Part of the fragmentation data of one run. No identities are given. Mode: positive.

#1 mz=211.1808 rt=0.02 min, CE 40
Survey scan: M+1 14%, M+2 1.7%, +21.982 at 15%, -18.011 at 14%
# Product m/z  intensity (%)
211.1797  100
125.0965  42
168.1384  39
70.0660  36
58.0661  34
193.1702  26
150.1279  26
154.1228  21
124.1124  21
84.0815  20
111.0809  19
194.1538  19
110.0969  15
142.1228  9

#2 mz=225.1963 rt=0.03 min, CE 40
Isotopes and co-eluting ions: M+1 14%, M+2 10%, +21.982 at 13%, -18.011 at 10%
# Product m/z  intensity (%)
225.1951  100
58.0661  73
168.1383  49
125.0964  46
84.0815  31
70.0660  28
164.1435  19
182.1541  19
124.1124  16
207.1858  13
208.1689  10
150.1279  9
98.0971  8
152.1073  8

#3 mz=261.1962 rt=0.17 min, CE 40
# Product m/z  intensity (%)
186.1152  100
261.1968  66
201.1387  23
162.0914  17
160.0759  12
204.1016  10
161.0836  7
134.0967  6
149.1055  6
185.1073  5
188.1068  5
148.1122  5
178.1341  4

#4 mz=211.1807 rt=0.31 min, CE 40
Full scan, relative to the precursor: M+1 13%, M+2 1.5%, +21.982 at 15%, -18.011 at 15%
# Product m/z  intensity (%)
211.1797  100
168.1384  43
125.0964  35
70.0660  35
58.0661  30
193.1700  24
150.1279  22
124.1124  19
111.0809  19
84.0815  18
194.1540  17
154.1228  16
110.0968  15
142.1229  9

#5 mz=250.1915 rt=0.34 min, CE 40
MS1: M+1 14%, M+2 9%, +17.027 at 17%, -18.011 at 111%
# Product m/z  intensity (%)
250.1902  100
97.0766  9
86.0971  9
136.1122  7
154.1227  7
134.0965  7
135.0918  7
108.0813  7
72.0816  5
233.1637  5
124.1123  5
70.0660  5
175.1234  4
164.1176  4

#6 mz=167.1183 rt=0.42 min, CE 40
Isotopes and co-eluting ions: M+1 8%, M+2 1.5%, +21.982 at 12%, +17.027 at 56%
# Product m/z  intensity (%)
167.1166  100
72.0817  38
58.0661  32
110.0970  31
70.0660  29
124.0761  27
110.0605  25
150.0915  25
98.0971  19
124.1125  15
82.0659  13
84.0816  12
108.0814  10
56.0505  10

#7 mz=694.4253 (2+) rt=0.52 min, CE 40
# Product m/z  intensity (%)
133.0862  100
177.1123  31
111.0445  20
155.0705  12
283.1752  12
239.1487  11
99.0448  9
137.0598  9
113.0603  9
327.2009  8
131.0706  8
195.1231  7
371.2283  6
287.1485  6

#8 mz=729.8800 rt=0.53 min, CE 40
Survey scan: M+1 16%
# Product m/z  intensity (%)
58.0661  100
116.1073  88
99.0810  7

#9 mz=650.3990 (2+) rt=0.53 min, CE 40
# Product m/z  intensity (%)
133.0862  100
177.1124  27
111.0445  20
155.0704  15
239.1490  13
95.0498  12
283.1751  11
99.0446  10
137.0598  9
327.2018  9
195.1226  8
131.0706  8
287.1487  8
113.0601  8

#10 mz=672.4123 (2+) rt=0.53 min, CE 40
# Product m/z  intensity (%)
133.0862  100
177.1124  29
111.0445  17
155.0704  13
283.1751  12
239.1491  11
95.0499  11
137.0599  10
99.0446  9
327.2007  9
195.1229  8
113.0601  7
287.1496  7
131.0707  7

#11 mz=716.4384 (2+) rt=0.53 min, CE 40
# Product m/z  intensity (%)
133.0862  100
177.1123  29
155.0705  20
103.0872  20
111.0445  19
658.3709  18
283.1747  13
102.1283  13
327.2011  9
239.1492  9
131.0705  8
137.0600  8
221.1382  8
113.0602  7

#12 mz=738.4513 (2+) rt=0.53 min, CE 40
# Product m/z  intensity (%)
133.0862  100
177.1123  32
125.1076  27
155.0704  23
111.0447  20
125.0714  19
137.0602  10
283.1734  10
103.0394  9
108.0814  9
239.1493  8
113.0602  8
173.0813  8
721.4022  8

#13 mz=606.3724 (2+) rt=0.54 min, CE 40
# Product m/z  intensity (%)
89.0605  100
133.0862  70
87.0448  35
177.1124  20
111.0446  15
155.0704  13
99.0448  9
239.1485  8
283.1748  7
195.1231  7
103.0396  7
221.1385  6
137.0600  6
547.3366  6

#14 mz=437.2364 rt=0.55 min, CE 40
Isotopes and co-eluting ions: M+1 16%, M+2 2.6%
# Product m/z  intensity (%)
437.2350  100
96.9222  1
91.0547  1

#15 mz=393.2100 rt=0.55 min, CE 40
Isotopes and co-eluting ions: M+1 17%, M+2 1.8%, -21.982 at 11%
# Product m/z  intensity (%)
393.2091  100

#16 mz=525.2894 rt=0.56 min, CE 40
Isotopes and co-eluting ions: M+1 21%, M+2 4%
# Product m/z  intensity (%)
525.2879  100

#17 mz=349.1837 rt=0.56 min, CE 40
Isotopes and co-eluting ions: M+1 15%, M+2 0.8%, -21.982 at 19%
# Product m/z  intensity (%)
349.1833  100
91.0549  1

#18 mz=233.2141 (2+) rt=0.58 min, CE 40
# Product m/z  intensity (%)
91.0549  100
375.3735  29
233.2142  11
283.3109  9
58.0661  8
240.2681  6
86.0971  4

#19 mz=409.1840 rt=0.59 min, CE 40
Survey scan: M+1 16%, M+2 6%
# Product m/z  intensity (%)
409.1829  100
68.9781  5
60.0816  5
68.9745  5
91.0549  5
215.1273  3
60.0564  3

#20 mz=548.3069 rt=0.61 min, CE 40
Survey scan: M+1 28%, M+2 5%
# Product m/z  intensity (%)
116.1074  100
58.0661  98
99.0810  6

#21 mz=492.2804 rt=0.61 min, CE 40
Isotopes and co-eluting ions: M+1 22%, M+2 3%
# Product m/z  intensity (%)
60.0818  100
60.0566  13

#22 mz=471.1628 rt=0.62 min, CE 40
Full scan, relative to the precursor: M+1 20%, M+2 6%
# Product m/z  intensity (%)
471.1618  100
96.4986  4
226.6992  3
333.5827  3
125.5286  2
152.0190  2
106.8171  2
140.1513  2
66.5593  2
70.5227  2

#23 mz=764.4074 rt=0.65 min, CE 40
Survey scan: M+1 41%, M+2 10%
# Product m/z  intensity (%)
116.1074  100
58.0661  95
171.1378  6
99.0812  5
69.9933  4

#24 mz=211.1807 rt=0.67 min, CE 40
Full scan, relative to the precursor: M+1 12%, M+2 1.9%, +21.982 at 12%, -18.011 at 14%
# Product m/z  intensity (%)
211.1800  100
125.0964  45
168.1384  45
70.0660  35
58.0661  31
150.1279  28
193.1706  26
124.1124  21
111.0809  20
194.1537  19
84.0815  19
154.1229  19
110.0970  16
95.0862  15

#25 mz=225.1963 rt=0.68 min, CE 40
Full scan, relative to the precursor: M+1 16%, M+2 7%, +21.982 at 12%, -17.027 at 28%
# Product m/z  intensity (%)
225.1954  100
58.0661  70
168.1383  46
125.0964  44
84.0815  28
70.0660  24
182.1541  18
164.1435  18
124.1124  17
208.1694  12
207.1858  12
81.0706  9
150.1277  8
98.0970  7

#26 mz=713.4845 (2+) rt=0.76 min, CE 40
# Product m/z  intensity (%)
133.0861  100
177.1122  41
221.1382  26
199.1248  17
172.9770  10
117.0916  9
353.2167  7
155.0991  7
131.0706  6
175.0962  6
283.1745  6
136.9993  6
123.0916  5
309.1911  5

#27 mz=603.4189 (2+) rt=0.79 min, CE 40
# Product m/z  intensity (%)
89.0604  100
133.0860  64
177.1124  32
87.0447  18
221.1383  17
199.1254  11
85.1019  11
243.1522  5
117.0916  5
155.0987  5
102.0682  4

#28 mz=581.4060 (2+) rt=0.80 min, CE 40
# Product m/z  intensity (%)
89.0604  100
133.0861  72
177.1121  27
87.0448  19
199.1250  14
221.1384  14
85.1019  11
155.0990  5
117.0912  5

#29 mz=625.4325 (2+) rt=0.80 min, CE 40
# Product m/z  intensity (%)
89.0604  100
133.0862  76
177.1119  33
221.1389  24
87.0448  21
155.0994  12
117.0912  11
199.1266  8
131.0702  7
313.6033  7
102.0688  6
243.1509  6
158.2943  6
191.8437  5

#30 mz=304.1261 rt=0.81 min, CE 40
# Product m/z  intensity (%)
91.0548  100
58.0661  33
212.2371  24

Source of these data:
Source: Mus musculus
Acquired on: Thermo Q Exactive Plus Orbitrap
Time: 8 weeks post-surgery
Method: positive ion mode, reversed phase C18
Genotype: Fgf21 floxed control (wild type)
Material: heart
Treatment: sham surgery (control)
Run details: sample source: Heart
Title: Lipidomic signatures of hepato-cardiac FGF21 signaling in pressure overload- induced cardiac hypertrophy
